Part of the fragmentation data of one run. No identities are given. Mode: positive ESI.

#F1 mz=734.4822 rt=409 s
# m/e,INTENSITY
74.0971,999
147.1858,141
183.1623,504
185.1593,498
218.8294,77

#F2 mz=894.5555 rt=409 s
# m/e,INTENSITY
74.0970,822
147.1858,167
183.1623,999
185.1590,323
292.2271,71
294.2245,64
401.2970,166
403.2916,257
405.2874,57

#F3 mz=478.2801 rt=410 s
# m/e,INTENSITY
57.0706,109
74.0971,999
219.7455,108

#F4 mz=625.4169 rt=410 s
# m/e,INTENSITY
74.0971,999
147.1850,66
183.1624,233
185.1596,315

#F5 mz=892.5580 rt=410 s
# m/e,INTENSITY
74.0971,725
147.1854,133
183.1625,999
185.1597,147
292.2278,82
401.2939,214
403.2920,160

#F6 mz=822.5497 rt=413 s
# m/e,INTENSITY
74.0970,999
218.9306,65
311.1999,210
384.2894,124

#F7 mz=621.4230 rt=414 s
# m/e,INTENSITY
74.0970,999
147.1857,97
183.1623,512
185.1594,130

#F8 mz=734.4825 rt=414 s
# m/e,INTENSITY
74.0971,999
147.1855,125
183.1622,497
185.1593,450
294.2244,44

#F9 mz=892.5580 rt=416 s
# m/e,INTENSITY
74.0970,752
147.1858,115
183.1623,999
185.1585,134
216.9247,46
216.9497,221
292.2278,90
401.2928,253
403.2897,138

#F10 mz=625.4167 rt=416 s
# m/e,INTENSITY
74.0971,999
147.1857,81
183.1622,202
185.1593,302

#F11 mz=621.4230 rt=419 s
# m/e,INTENSITY
74.0971,999
147.1857,89
183.1623,516
185.1598,117

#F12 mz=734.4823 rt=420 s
# m/e,INTENSITY
74.0971,999
147.1856,153
183.1624,574
185.1593,510
218.1434,92

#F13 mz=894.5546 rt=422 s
# m/e,INTENSITY
74.0971,934
147.1859,181
183.1623,999
185.1594,333
292.2274,99
294.2251,77
401.2958,200
403.2919,246
405.2905,52

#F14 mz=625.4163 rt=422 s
# m/e,INTENSITY
74.0971,999
75.1003,49
147.1855,80
183.1623,243
185.1592,298

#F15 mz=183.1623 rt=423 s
# m/e,INTENSITY
57.0707,85
72.9375,43
74.0970,999
113.9641,104
131.9743,48

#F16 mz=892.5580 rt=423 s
# m/e,INTENSITY
74.0970,779
147.1856,158
183.1623,999
185.1589,138
292.2285,71
401.2939,247
403.2919,129

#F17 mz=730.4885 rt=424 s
# m/e,INTENSITY
74.0970,999
147.1856,142
183.1623,902
185.1593,160
292.2280,47

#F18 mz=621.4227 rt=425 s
# m/e,INTENSITY
74.0970,999
147.1856,100
183.1623,508
185.1593,122
217.7877,43

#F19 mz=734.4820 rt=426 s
# m/e,INTENSITY
74.0970,999
147.1855,120
183.1623,398
185.1592,404
220.0095,63

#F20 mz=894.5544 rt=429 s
# m/e,INTENSITY
74.0970,721
147.1853,151
183.1623,999
185.1593,286
292.2276,53
294.2263,41
401.2930,134
403.2917,214
405.2865,44

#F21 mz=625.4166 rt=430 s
# m/e,INTENSITY
74.0970,999
75.1004,58
147.1858,65
183.1623,173
185.1592,310
218.8283,58
218.8540,50

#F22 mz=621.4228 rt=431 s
# m/e,INTENSITY
74.0970,999
147.1857,97
183.1622,512
185.1593,115

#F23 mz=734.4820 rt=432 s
# m/e,INTENSITY
74.0970,999
147.1856,120
183.1623,507
185.1592,465
218.1443,69

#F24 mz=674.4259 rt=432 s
# m/e,INTENSITY
74.0970,999
147.1857,124
183.1623,726
185.1601,165
303.3262,63

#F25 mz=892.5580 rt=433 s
# m/e,INTENSITY
74.0971,800
147.1858,119
183.1623,999
185.1586,141
292.2266,79
294.2266,40
401.2942,236
403.2923,119

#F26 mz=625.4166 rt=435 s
# m/e,INTENSITY
74.0970,999
147.1855,79
183.1626,227
185.1596,355

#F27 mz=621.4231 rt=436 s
# m/e,INTENSITY
74.0970,999
147.1857,98
183.1622,462
185.1593,118

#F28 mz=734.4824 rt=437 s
# m/e,INTENSITY
74.0970,999
147.1855,126
183.1623,505
185.1591,497

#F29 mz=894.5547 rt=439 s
# m/e,INTENSITY
74.0970,789
147.1855,169
183.1622,999
185.1592,323
219.9128,62
292.2277,65
294.2234,56
401.2926,139
403.2910,234

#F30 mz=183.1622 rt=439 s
# m/e,INTENSITY
57.0706,86
72.9377,41
74.0970,999
113.9640,102
131.9743,43

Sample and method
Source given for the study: environmental samples
Instrument: Q Exactive
Setting: CTD cast seawater
Method: LC-MS/MS positive mode, Q Exactive
Material: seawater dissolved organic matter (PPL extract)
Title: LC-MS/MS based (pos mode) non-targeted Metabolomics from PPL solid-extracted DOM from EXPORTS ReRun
